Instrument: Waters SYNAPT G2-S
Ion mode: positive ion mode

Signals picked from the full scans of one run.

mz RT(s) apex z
341.137 435 4.0e3 -
419.165 435 3.4e3 -
706.638 435 3.0e3 -
413.328 435 2.4e3 -
100.949 435 2.2e3 -
757.552 435 2.1e3 -
608.502 436 9.8e3 -
613.457 436 9.7e3 -
773.745 436 7.0e3 2
777.990 436 6.9e3 -
857.329 436 3.0e3 -
121.097 436 2.3e3 -
746.521 437 1.1e4 -
903.988 437 8.8e3 -
956.358 437 8.7e3 3
1008.048 437 8.5e3 3
777.741 437 6.8e3 2
904.321 437 6.8e3 -
746.269 437 6.6e3 2
1018.362 437 5.9e3 3
1013.372 437 5.8e3 3
763.755 437 5.8e3 -
763.509 437 5.6e3 -
1015.713 437 5.1e3 -
773.494 437 4.9e3 2
770.003 437 4.8e3 -
1000.392 437 4.5e3 -
866.281 437 4.2e3 -
777.240 437 4.1e3 -
1026.359 437 4.0e3 -
717.505 437 4.0e3 1
904.655 437 3.8e3 -
608.601 437 3.7e3 -
995.376 437 3.5e3 -
611.596 437 3.4e3 -
866.617 437 3.1e3 -
752.529 437 2.5e3 -
1026.690 437 2.5e3 -
608.399 437 2.5e3 -
775.510 437 1.8e3 -
